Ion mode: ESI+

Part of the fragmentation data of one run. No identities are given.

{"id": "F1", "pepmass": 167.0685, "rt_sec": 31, "peaks": {"79.051": 707, "84.964": 404, "87.042": 707, "99.002": 505, "103.054": 404, "105.044": 682, "108.062": 757, "109.062": 1718, "110.974": 581, "112.962": 530, "120.080": 10000, "121.015": 555, "121.062": 1262, "121.082": 2299, "123.044": 429, "123.090": 682, "124.073": 606, "124.099": 808, "125.085": 657, "131.049": 429, "132.079": 1010, "149.057": 859, "150.063": 833, "160.016": 581, "167.069": 9194}}

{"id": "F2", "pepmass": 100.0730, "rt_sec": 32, "peaks": {"80.969": 453, "100.074": 10000}}

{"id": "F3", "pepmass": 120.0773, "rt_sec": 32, "peaks": {"89.058": 490, "93.067": 1779, "93.099": 850, "96.993": 670, "120.079": 10000}}

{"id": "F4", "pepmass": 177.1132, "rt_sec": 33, "peaks": {"81.069": 435, "95.085": 818, "97.059": 1177, "113.043": 435, "123.080": 1125, "141.090": 10000, "142.093": 409, "154.059": 742, "158.057": 537, "159.080": 1100, "159.100": 1329, "159.123": 742, "160.078": 690, "161.060": 563, "166.048": 818, "171.954": 588, "172.951": 537, "173.012": 818}}

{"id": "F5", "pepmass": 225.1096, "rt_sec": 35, "peaks": {"96.043": 774, "108.045": 859, "114.105": 1060, "117.061": 717, "121.081": 1003, "122.071": 831, "122.093": 1003, "123.047": 745, "159.087": 1003, "160.074": 688, "166.998": 831, "167.032": 774, "175.046": 802, "178.085": 1633, "179.064": 717, "179.124": 745, "180.052": 802, "183.044": 802, "187.066": 917, "193.086": 745, "196.074": 1031, "196.095": 717, "203.058": 1633, "206.076": 688, "207.065": 774, "208.069": 1146, "209.123": 859, "225.109": 10000}}

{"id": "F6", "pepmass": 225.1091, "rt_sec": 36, "peaks": {"79.026": 697, "105.067": 590, "107.083": 778, "122.093": 643, "132.076": 778, "136.951": 724, "138.052": 643, "139.037": 590, "154.086": 590, "160.041": 804, "161.935": 563, "165.086": 563, "167.063": 911, "171.058": 1475, "175.025": 697, "179.065": 590, "181.139": 617, "195.053": 590, "196.068": 911, "205.060": 965, "206.071": 965, "207.096": 992, "207.122": 670, "207.139": 670, "208.130": 1019, "209.082": 804, "219.076": 643, "225.110": 10000}}

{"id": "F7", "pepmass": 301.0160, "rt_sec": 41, "peaks": {"89.055": 388, "108.045": 416, "108.069": 443, "109.102": 277, "123.116": 332, "144.958": 416, "157.050": 416, "159.073": 554, "160.085": 360, "167.072": 443, "170.072": 360, "170.993": 332, "171.050": 512, "181.051": 443, "185.081": 2091, "186.090": 3809, "187.089": 693, "192.063": 346, "196.110": 388, "204.030": 1552, "208.030": 416, "221.057": 10000, "222.060": 1025, "223.055": 1814, "242.130": 332, "242.993": 305, "265.136": 457, "283.082": 332}}

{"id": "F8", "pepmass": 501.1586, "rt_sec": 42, "peaks": {"137.059": 2097, "155.059": 912, "198.077": 699, "202.918": 1155, "206.053": 729, "221.074": 851, "222.073": 1125, "225.072": 699, "226.106": 699, "226.998": 699, "256.135": 851, "271.090": 942, "290.054": 729, "300.090": 1094, "301.121": 942, "309.095": 760, "312.024": 729, "325.123": 790, "337.136": 851, "343.024": 851, "350.066": 821, "359.032": 729, "369.114": 1185, "370.015": 760, "383.127": 1094, "409.093": 1185, "482.149": 729, "501.161": 10000}}

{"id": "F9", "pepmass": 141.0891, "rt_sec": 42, "peaks": {"83.045": 659, "85.026": 774, "92.056": 630, "97.063": 10000, "97.099": 717, "97.992": 1031, "98.066": 544, "99.083": 945, "111.042": 688, "114.967": 516, "116.072": 602, "123.040": 917, "123.082": 1060, "124.039": 573, "126.025": 888, "141.090": 2922}}

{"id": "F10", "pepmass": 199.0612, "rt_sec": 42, "peaks": {"79.045": 1984, "93.069": 2066, "95.046": 2727, "95.083": 1819, "99.079": 2149, "123.045": 3555, "123.115": 2727, "137.058": 2810, "139.071": 3390, "140.047": 9587, "141.060": 2149, "145.013": 3307, "145.046": 2149, "152.038": 1654, "153.053": 2479, "155.047": 1736, "155.068": 4628, "158.002": 1654, "163.053": 2314, "163.075": 1984, "178.058": 2397, "181.049": 2894, "181.087": 2810, "181.125": 1736, "183.001": 2479, "183.069": 2149, "197.129": 2149, "199.059": 10000}}

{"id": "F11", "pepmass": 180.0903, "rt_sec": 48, "peaks": {"89.059": 643, "111.040": 740, "118.040": 1029, "118.072": 643, "118.921": 771, "123.045": 707, "127.011": 933, "127.050": 771, "129.021": 868, "131.034": 1190, "137.031": 836, "137.077": 804, "142.060": 900, "143.090": 836, "143.107": 1639, "145.015": 771, "151.025": 740, "153.020": 675, "159.067": 868, "160.063": 643, "162.082": 1639, "163.076": 1093, "164.030": 836, "167.087": 1093, "169.062": 964, "171.058": 933, "171.086": 10000, "180.091": 4888}}

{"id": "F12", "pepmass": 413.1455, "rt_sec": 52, "peaks": {"87.035": 886, "115.037": 831, "169.045": 720, "180.084": 1219, "181.069": 720, "183.099": 3020, "198.907": 748, "199.065": 1302, "207.064": 803, "213.095": 1053, "213.121": 1219, "225.110": 942, "251.096": 1357, "252.060": 886, "253.071": 1136, "253.104": 1108, "254.107": 803, "255.124": 942, "269.128": 720, "281.086": 942, "299.047": 720, "309.107": 831, "335.100": 942, "340.104": 914, "385.099": 859, "395.111": 748, "399.171": 720, "413.141": 10000}}

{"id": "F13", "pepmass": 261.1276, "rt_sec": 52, "peaks": {"85.062": 110, "96.079": 92, "98.107": 101, "107.084": 110, "118.044": 171, "125.094": 368, "143.106": 517, "145.066": 171, "162.084": 346, "167.082": 127, "171.086": 1065, "172.084": 105, "174.052": 88, "176.985": 105, "179.081": 92, "180.090": 2147, "181.051": 215, "182.083": 110, "185.079": 171, "185.966": 127, "192.979": 136, "197.046": 123, "199.062": 403, "201.016": 101, "209.120": 101, "217.072": 92, "243.141": 96, "261.131": 10000}}

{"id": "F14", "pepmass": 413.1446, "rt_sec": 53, "peaks": {"142.047": 709, "146.123": 777, "155.068": 709, "156.039": 777, "173.009": 912, "183.104": 1959, "184.074": 777, "185.048": 946, "191.075": 811, "210.104": 811, "217.041": 709, "217.066": 912, "231.055": 1149, "237.114": 811, "243.097": 980, "251.016": 1722, "251.063": 1149, "251.090": 1453, "255.109": 1216, "273.070": 912, "282.148": 743, "305.182": 811, "308.123": 1115, "309.098": 946, "321.078": 777, "355.067": 743, "355.139": 1047, "413.139": 10000}}

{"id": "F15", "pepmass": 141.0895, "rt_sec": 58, "peaks": {"88.015": 445, "90.024": 548, "95.049": 428, "95.083": 651, "97.063": 10000, "97.097": 359, "97.988": 702, "99.036": 445, "99.080": 479, "99.120": 428, "107.084": 359, "108.029": 634, "109.041": 1078, "110.033": 445, "111.984": 394, "113.096": 2003, "118.044": 822, "119.042": 599, "123.083": 1096, "123.114": 308, "125.020": 428, "125.097": 377, "131.026": 377, "141.093": 5566}}

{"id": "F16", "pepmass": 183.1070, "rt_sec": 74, "peaks": {"81.066": 415, "90.949": 492, "93.067": 615, "95.047": 446, "95.081": 708, "97.063": 1339, "99.042": 1769, "101.057": 754, "114.954": 385, "116.029": 415, "123.045": 1046, "123.080": 1200, "125.061": 2139, "126.063": 1093, "133.027": 585, "137.095": 3430, "139.078": 477, "141.957": 1354, "142.043": 477, "147.060": 523, "147.084": 569, "155.106": 1031, "165.061": 646, "165.091": 10000, "166.094": 908, "167.069": 492, "167.112": 539, "168.041": 431}}

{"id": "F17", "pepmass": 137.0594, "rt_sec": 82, "peaks": {"81.034": 579, "101.020": 1029, "109.059": 740, "109.100": 707, "120.042": 804, "122.035": 3184, "123.039": 707, "124.029": 900, "129.048": 643, "137.058": 10000}}

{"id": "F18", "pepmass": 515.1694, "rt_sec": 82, "peaks": {"140.984": 656, "203.062": 629, "220.070": 1885, "222.941": 547, "227.059": 601, "227.084": 847, "232.116": 929, "235.092": 683, "239.060": 901, "253.111": 847, "254.901": 601, "268.074": 656, "273.062": 710, "283.151": 1011, "303.085": 656, "309.219": 574, "311.146": 874, "313.124": 683, "315.029": 629, "317.095": 1584, "327.146": 738, "337.075": 710, "339.152": 874, "380.672": 792, "414.990": 683, "483.191": 629, "512.213": 601, "515.174": 10000}}

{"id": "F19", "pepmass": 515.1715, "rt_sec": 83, "peaks": {"167.070": 735, "182.093": 767, "221.081": 735, "223.102": 895, "257.076": 991, "267.064": 799, "271.119": 1054, "281.138": 831, "283.122": 1278, "283.966": 703, "291.069": 1310, "295.004": 862, "297.137": 958, "299.090": 1054, "308.039": 767, "309.092": 1246, "311.118": 927, "312.952": 862, "313.134": 1246, "313.157": 1310, "315.133": 1342, "317.081": 703, "328.080": 862, "330.066": 703, "349.141": 703, "413.144": 862, "439.123": 799, "515.173": 10000}}

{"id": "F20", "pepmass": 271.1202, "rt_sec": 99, "peaks": {"98.979": 570, "101.021": 589, "130.063": 648, "148.085": 550, "151.035": 864, "151.072": 943, "151.103": 570, "156.066": 491, "159.080": 629, "165.092": 530, "169.066": 1002, "170.031": 648, "171.064": 432, "179.074": 491, "184.077": 825, "186.090": 530, "194.056": 452, "195.019": 550, "197.049": 806, "210.074": 471, "211.074": 727, "212.068": 963, "226.100": 707, "228.111": 2476, "230.077": 432, "231.089": 491, "240.060": 432, "271.118": 10000}}

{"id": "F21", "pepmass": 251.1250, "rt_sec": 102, "peaks": {"85.028": 630, "86.093": 571, "89.056": 961, "93.070": 1171, "97.064": 630, "115.044": 961, "125.095": 991, "159.114": 751, "164.076": 630, "181.053": 511, "185.070": 540, "192.072": 1051, "197.102": 841, "200.092": 841, "205.079": 721, "205.198": 660, "207.078": 781, "216.065": 1652, "217.037": 630, "234.140": 480, "236.069": 660, "249.090": 871, "251.127": 10000}}

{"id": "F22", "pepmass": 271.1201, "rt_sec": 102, "peaks": {"95.084": 538, "113.073": 628, "141.067": 628, "146.960": 561, "168.060": 448, "169.065": 538, "170.072": 1099, "177.091": 403, "179.033": 561, "180.067": 650, "181.062": 448, "195.071": 673, "197.094": 493, "201.025": 403, "205.963": 673, "210.071": 403, "211.078": 673, "212.069": 4014, "221.067": 493, "226.094": 628, "228.112": 1345, "229.094": 561, "238.095": 493, "251.072": 650, "254.168": 516, "265.092": 583, "269.270": 561, "271.119": 10000}}

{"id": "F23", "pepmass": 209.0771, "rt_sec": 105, "peaks": {"120.090": 474, "125.984": 784, "127.079": 825, "128.959": 557, "132.039": 681, "133.012": 515, "133.058": 577, "133.103": 557, "137.927": 495, "140.072": 474, "147.083": 453, "148.113": 412, "149.135": 742, "153.086": 598, "165.078": 433, "166.122": 557, "169.058": 433, "169.129": 701, "173.043": 660, "174.103": 721, "175.050": 639, "179.036": 866, "193.122": 681, "194.060": 577, "197.066": 557, "198.024": 577, "198.077": 412, "209.078": 10000}}

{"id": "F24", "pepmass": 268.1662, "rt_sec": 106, "peaks": {"106.030": 6765, "112.073": 7942, "123.061": 9409, "139.081": 10000, "151.049": 7942, "151.078": 9704, "155.088": 6470, "161.125": 7351, "163.060": 7055, "165.052": 5884, "173.010": 6174, "173.097": 6470, "189.127": 5588, "191.111": 9704, "195.014": 7055, "201.047": 7351, "207.130": 8528, "208.005": 6470, "211.054": 6470, "213.090": 6470, "227.096": 6765, "231.021": 5293, "231.141": 5884, "235.139": 6174, "239.098": 7351, "249.112": 9704, "253.078": 5884, "259.069": 7646}}

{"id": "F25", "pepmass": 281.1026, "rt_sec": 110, "peaks": {"93.998": 1169, "97.018": 984, "110.978": 1138, "127.037": 1200, "134.093": 1077, "140.025": 1016, "154.062": 1754, "160.056": 1169, "165.027": 1138, "170.057": 2031, "185.082": 3230, "187.038": 1415, "189.008": 1477, "201.004": 1077, "211.056": 3262, "223.053": 1538, "223.086": 1754, "226.015": 1323, "233.780": 1077, "258.007": 1692, "259.064": 6123, "259.225": 1354, "263.088": 4062, "268.072": 10000, "269.073": 2493, "271.989": 1077, "279.186": 1138, "281.100": 5171}}

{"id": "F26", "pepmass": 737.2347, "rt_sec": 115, "peaks": {"143.108": 907, "185.078": 4106, "201.005": 1008, "223.061": 1108, "233.054": 856, "282.044": 756, "282.143": 831, "291.060": 731, "296.057": 731, "300.156": 781, "319.097": 706, "323.129": 731, "337.133": 1058, "347.128": 1058, "379.163": 781, "387.113": 731, "397.185": 1284, "446.157": 1158, "468.665": 731, "498.150": 10000, "499.158": 1561, "499.650": 1310, "500.176": 1108, "501.157": 2444, "502.159": 1713, "513.128": 781, "535.134": 907, "737.244": 756}}

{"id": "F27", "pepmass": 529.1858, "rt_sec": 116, "peaks": {"153.059": 521, "167.071": 734, "175.131": 540, "185.074": 1042, "219.102": 502, "239.123": 946, "243.058": 792, "267.118": 734, "281.136": 579, "283.144": 695, "287.149": 540, "297.138": 734, "313.113": 521, "316.682": 502, "317.085": 1023, "341.112": 676, "341.150": 753, "342.154": 540, "343.110": 656, "374.150": 502, "395.153": 1004, "397.147": 830, "401.055": 540, "411.130": 521, "447.381": 521, "514.223": 540, "527.167": 1312, "529.190": 10000}}

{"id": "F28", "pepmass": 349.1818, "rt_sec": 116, "peaks": {"125.058": 518, "125.075": 217, "126.065": 153, "127.035": 208, "139.037": 166, "153.053": 1215, "154.059": 1071, "155.076": 149, "167.069": 174, "170.054": 191, "171.061": 204, "184.075": 140, "185.080": 6968, "186.084": 1437, "187.084": 255, "202.049": 149, "211.071": 217, "216.088": 145, "240.041": 166, "251.107": 229, "301.119": 149, "317.063": 149, "317.124": 149, "333.136": 149, "347.125": 140, "349.182": 10000}}

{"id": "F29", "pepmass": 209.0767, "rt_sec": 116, "peaks": {"95.046": 1366, "103.058": 393, "112.046": 671, "121.063": 1296, "127.069": 579, "133.026": 648, "133.101": 810, "135.080": 856, "135.154": 393, "141.068": 555, "149.059": 393, "149.131": 555, "151.033": 555, "151.111": 579, "163.043": 440, "163.111": 718, "167.152": 880, "169.120": 417, "173.095": 417, "175.109": 463, "178.069": 579, "182.069": 671, "188.108": 602, "191.026": 440, "191.144": 625, "192.071": 764, "194.061": 1227, "209.078": 10000}}

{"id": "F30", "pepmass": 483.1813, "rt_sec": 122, "peaks": {"133.049": 1572, "145.057": 706, "153.129": 1854, "170.047": 685, "185.084": 1674, "186.081": 1109, "195.066": 948, "202.045": 665, "209.078": 826, "210.080": 645, "227.084": 907, "228.120": 786, "241.014": 645, "251.122": 1613, "264.120": 685, "267.122": 2358, "267.160": 1532, "273.112": 786, "282.103": 1613, "283.148": 726, "294.095": 927, "295.117": 685, "297.146": 685, "297.182": 665, "316.127": 685, "373.129": 968, "421.184": 665, "483.184": 10000}}

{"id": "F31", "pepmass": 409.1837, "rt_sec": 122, "peaks": {"163.032": 305, "168.034": 451, "169.089": 341, "179.079": 354, "180.039": 341, "194.087": 305, "198.056": 305, "203.052": 293, "206.099": 475, "209.076": 1268, "211.054": 427, "211.096": 293, "233.071": 561, "239.131": 317, "251.120": 646, "257.069": 464, "257.109": 366, "266.070": 390, "282.111": 305, "287.054": 354, "322.104": 378, "333.165": 329, "365.148": 1818, "366.151": 475, "371.085": 317, "391.116": 293, "407.137": 500, "409.182": 10000}}

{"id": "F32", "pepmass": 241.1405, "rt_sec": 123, "peaks": {"93.065": 679, "95.083": 679, "105.069": 679, "110.101": 767, "113.055": 856, "123.077": 1416, "123.115": 708, "125.097": 1268, "134.085": 649, "135.055": 885, "153.052": 767, "153.090": 1445, "154.073": 767, "161.105": 914, "164.118": 944, "165.092": 974, "166.040": 1033, "186.988": 826, "193.128": 679, "194.114": 856, "194.141": 797, "205.140": 679, "207.068": 1534, "213.117": 708, "221.750": 679, "223.084": 856, "223.119": 708, "241.143": 10000}}

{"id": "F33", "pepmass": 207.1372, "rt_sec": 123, "peaks": {"85.024": 5184, "95.083": 4816, "104.058": 6851, "105.067": 4445, "107.083": 7039, "109.065": 5741, "109.103": 5741, "121.098": 3890, "123.084": 4075, "123.113": 4816, "129.053": 5557, "134.057": 6667, "135.085": 10000, "138.065": 3890, "147.119": 10000, "149.100": 5373, "151.059": 5925, "151.074": 8890, "151.112": 5184, "163.008": 4259, "163.108": 3890, "165.124": 5741, "189.128": 6482, "190.115": 4816, "191.038": 3890, "191.069": 4075, "195.074": 4816, "199.056": 4075}}

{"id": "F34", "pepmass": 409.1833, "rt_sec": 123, "peaks": {"109.065": 435, "139.053": 366, "197.082": 309, "202.057": 400, "207.065": 378, "209.078": 709, "211.061": 400, "217.064": 423, "223.092": 583, "225.108": 629, "227.079": 446, "241.050": 320, "243.050": 538, "262.181": 309, "276.139": 412, "277.102": 469, "278.158": 755, "305.028": 332, "311.166": 309, "330.118": 366, "350.311": 332, "365.145": 1682, "390.138": 400, "391.203": 320, "406.900": 343, "407.116": 400, "407.190": 938, "409.184": 10000}}

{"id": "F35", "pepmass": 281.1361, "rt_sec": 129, "peaks": {"82.066": 428, "87.041": 695, "97.026": 401, "125.063": 334, "156.090": 361, "167.068": 454, "177.125": 682, "179.026": 361, "185.111": 428, "202.134": 454, "213.077": 348, "216.054": 348, "219.093": 361, "221.081": 668, "223.096": 361, "224.105": 454, "228.106": 441, "236.048": 401, "236.994": 641, "252.045": 348, "261.071": 401, "263.131": 602, "263.164": 454, "265.078": 468, "265.142": 2473, "266.156": 361, "279.090": 508, "281.135": 10000}}

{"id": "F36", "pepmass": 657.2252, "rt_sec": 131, "peaks": {"149.096": 554, "156.010": 4341, "162.097": 205, "191.137": 249, "198.087": 280, "207.139": 554, "225.151": 367, "227.027": 211, "271.032": 10000, "272.032": 1169, "273.026": 877, "283.154": 323, "297.131": 336, "311.335": 230, "325.099": 249, "339.144": 249, "353.654": 218, "354.165": 292, "385.214": 211, "385.252": 249, "409.185": 348, "420.150": 224, "423.241": 218, "443.935": 211, "459.268": 280, "546.819": 218, "553.398": 267, "636.790": 211}}

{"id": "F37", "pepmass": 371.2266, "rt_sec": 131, "peaks": {"89.057": 8271, "95.084": 504, "103.036": 1045, "108.043": 522, "112.086": 630, "113.067": 504, "116.077": 522, "133.085": 10000, "134.088": 2018, "156.014": 558, "177.029": 630, "177.063": 757, "177.113": 6504, "221.137": 1586, "239.143": 757, "269.069": 649, "271.137": 649, "284.068": 594, "288.984": 630, "309.177": 540, "309.206": 721, "313.162": 522, "327.206": 1567, "351.010": 594, "355.158": 576, "369.146": 630, "369.187": 2144, "371.230": 8809}}

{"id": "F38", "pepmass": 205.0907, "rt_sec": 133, "peaks": {"78.993": 198, "95.084": 280, "98.984": 239, "108.031": 239, "119.084": 355, "123.074": 305, "131.082": 198, "133.017": 264, "139.051": 429, "141.059": 198, "141.089": 190, "141.110": 380, "144.006": 198, "144.040": 280, "145.018": 611, "149.095": 718, "150.100": 280, "159.068": 264, "161.064": 1370, "168.052": 223, "169.118": 479, "172.099": 231, "174.073": 198, "176.072": 388, "181.023": 215, "183.080": 1221, "187.088": 322, "205.090": 10000}}

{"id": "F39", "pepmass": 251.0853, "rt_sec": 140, "peaks": {"81.067": 6276, "96.037": 5113, "98.974": 9301, "101.060": 4650, "107.048": 4882, "123.077": 5813, "133.015": 4882, "136.063": 6512, "137.100": 5581, "139.040": 5813, "139.072": 6276, "155.064": 7675, "157.055": 6044, "164.056": 6276, "165.040": 5813, "167.104": 5581, "189.091": 7439, "192.974": 5350, "193.124": 6276, "193.887": 5581, "206.082": 10000, "213.101": 6744, "229.072": 5113, "234.062": 6975, "235.090": 5813, "235.120": 5813, "236.081": 7207, "242.087": 5813}}

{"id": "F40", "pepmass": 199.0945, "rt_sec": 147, "peaks": {"91.050": 1226, "97.102": 1064, "128.949": 516, "134.065": 806, "134.102": 1259, "137.992": 1064, "139.070": 903, "139.114": 613, "140.006": 742, "141.053": 742, "142.061": 903, "145.102": 839, "152.060": 677, "154.012": 710, "155.014": 839, "155.064": 903, "155.103": 1226, "159.050": 677, "165.108": 548, "168.110": 677, "169.110": 548, "175.031": 613, "181.097": 613, "182.120": 581, "197.040": 613, "199.096": 10000}}

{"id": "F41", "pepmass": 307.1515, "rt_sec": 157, "peaks": {"86.095": 350, "89.058": 374, "95.085": 398, "136.055": 338, "138.043": 362, "139.078": 362, "145.049": 495, "149.096": 833, "150.063": 688, "163.069": 362, "167.062": 350, "167.107": 338, "174.075": 555, "182.982": 386, "189.035": 482, "208.078": 471, "211.093": 386, "223.128": 422, "227.111": 712, "233.095": 495, "250.119": 567, "269.184": 458, "282.128": 446, "289.135": 688, "291.088": 446, "305.128": 917, "305.149": 639, "307.151": 10000}}

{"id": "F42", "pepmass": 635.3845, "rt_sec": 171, "peaks": {"87.041": 501, "89.058": 5332, "133.085": 8818, "134.089": 958, "175.095": 1013, "177.112": 5103, "178.117": 1515, "181.048": 735, "219.119": 1091, "221.142": 1737, "222.151": 601, "265.166": 2004, "266.154": 501, "307.156": 813, "308.152": 546, "309.188": 1492, "337.166": 1080, "339.181": 501, "351.177": 1826, "352.180": 824, "353.212": 646, "371.228": 523, "393.187": 568, "395.186": 601, "441.271": 824, "504.302": 546, "596.312": 546, "635.388": 10000}}

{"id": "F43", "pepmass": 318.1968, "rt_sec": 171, "peaks": {"80.051": 1882, "87.041": 1006, "89.058": 5928, "90.062": 831, "102.066": 3108, "124.079": 2123, "133.085": 10000, "134.090": 788, "146.093": 766, "147.042": 1838, "151.133": 788, "155.101": 2976, "163.036": 766, "167.032": 4290, "168.100": 766, "177.113": 3218, "188.060": 809, "199.125": 1006, "201.013": 919, "213.115": 831, "221.137": 919, "265.113": 766, "283.155": 3130, "284.069": 788, "297.100": 1094, "298.160": 831, "301.171": 875, "318.197": 1334}}

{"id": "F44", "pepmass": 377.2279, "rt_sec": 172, "peaks": {"87.043": 1174, "89.058": 10000, "101.058": 1376, "108.064": 312, "131.067": 555, "133.085": 9883, "134.087": 540, "139.085": 971, "145.088": 1984, "155.097": 374, "161.101": 737, "163.100": 291, "177.113": 3225, "178.115": 301, "183.114": 415, "192.118": 488, "195.122": 535, "214.133": 644, "233.143": 327, "236.145": 478, "239.151": 291, "251.151": 374, "258.158": 441, "277.165": 467, "283.171": 893, "327.201": 950, "339.205": 343, "371.227": 862}}

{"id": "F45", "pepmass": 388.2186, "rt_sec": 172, "peaks": {"87.042": 641, "89.058": 10000, "101.058": 1666, "133.085": 7905, "134.088": 737, "145.083": 1293, "150.075": 566, "161.098": 705, "166.087": 577, "167.068": 609, "172.091": 1453, "173.081": 716, "177.112": 1859, "181.097": 620, "188.100": 1015, "194.105": 1132, "261.135": 1175, "265.138": 609, "273.128": 695, "299.134": 598, "305.156": 2693, "317.155": 1421, "327.181": 769, "339.200": 577, "349.182": 3655, "361.185": 1324, "377.224": 1324, "388.214": 1495}}

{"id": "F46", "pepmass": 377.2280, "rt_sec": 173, "peaks": {"87.042": 799, "89.058": 10000, "90.062": 398, "101.058": 1337, "124.080": 431, "133.085": 8633, "134.088": 752, "139.085": 1327, "145.086": 2052, "151.096": 602, "161.097": 562, "170.102": 896, "171.102": 602, "177.112": 3408, "183.114": 575, "189.112": 665, "192.117": 786, "195.123": 598, "214.132": 729, "221.138": 739, "233.136": 622, "236.145": 501, "239.147": 799, "283.175": 608, "295.173": 478, "339.204": 612, "371.229": 562, "377.226": 588}}

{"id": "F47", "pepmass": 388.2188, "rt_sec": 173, "peaks": {"87.041": 1697, "89.057": 10000, "101.057": 2710, "102.064": 721, "133.084": 8774, "144.077": 1582, "166.088": 988, "172.078": 633, "173.076": 1443, "177.112": 2089, "188.107": 1050, "189.110": 1114, "194.102": 2025, "210.116": 684, "214.133": 734, "247.125": 633, "261.125": 836, "263.133": 646, "269.145": 671, "305.158": 1544, "317.160": 836, "327.183": 646, "333.168": 646, "335.190": 898, "349.187": 1140, "361.185": 1177, "377.732": 1013, "388.219": 2456}}

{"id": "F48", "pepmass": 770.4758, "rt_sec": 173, "peaks": {"89.056": 1334, "131.068": 345, "133.085": 2394, "145.087": 280, "167.065": 250, "175.042": 215, "175.094": 225, "177.112": 1974, "178.112": 210, "221.137": 485, "265.153": 350, "277.159": 240, "283.176": 240, "327.093": 230, "363.176": 195, "371.235": 205, "393.187": 225, "401.175": 220, "411.230": 205, "425.211": 215, "450.188": 250, "452.240": 215, "527.254": 210, "753.452": 2788, "754.450": 1315, "755.452": 410, "767.447": 250, "770.476": 10000}}

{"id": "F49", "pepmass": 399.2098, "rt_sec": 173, "peaks": {"89.057": 598, "99.041": 196, "127.113": 167, "133.084": 357, "167.068": 291, "177.110": 184, "181.098": 253, "207.064": 253, "211.093": 268, "212.091": 173, "217.084": 283, "225.119": 211, "247.135": 235, "291.107": 214, "293.077": 187, "317.155": 324, "330.105": 345, "349.183": 202, "374.687": 179, "381.075": 449, "383.145": 289, "388.220": 740, "393.209": 333, "396.204": 187, "396.701": 1692, "397.140": 235, "397.206": 1356, "399.208": 10000}}

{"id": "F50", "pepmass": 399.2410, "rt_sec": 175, "peaks": {"87.042": 862, "89.057": 10000, "101.059": 1096, "117.072": 378, "133.085": 9590, "134.087": 517, "139.084": 1002, "145.085": 1493, "155.099": 538, "161.100": 536, "167.070": 623, "177.112": 3855, "183.113": 538, "189.111": 1016, "192.117": 424, "195.122": 521, "211.094": 1873, "214.130": 586, "217.086": 702, "221.139": 900, "236.143": 429, "239.147": 556, "258.160": 447, "283.176": 566, "327.200": 535, "339.199": 447, "383.150": 619, "399.242": 652}}

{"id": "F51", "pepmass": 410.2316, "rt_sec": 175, "peaks": {"87.041": 634, "89.058": 10000, "101.058": 1823, "133.085": 7422, "145.089": 756, "150.077": 983, "166.089": 677, "172.092": 833, "177.111": 2478, "189.112": 978, "205.128": 583, "217.103": 1089, "221.138": 811, "225.121": 700, "239.150": 789, "247.138": 706, "258.155": 772, "261.132": 1000, "269.147": 1050, "280.171": 917, "305.160": 1033, "349.188": 1777, "361.184": 1300, "393.208": 2333, "399.239": 656, "399.746": 1072, "405.209": 1439, "408.204": 572}}
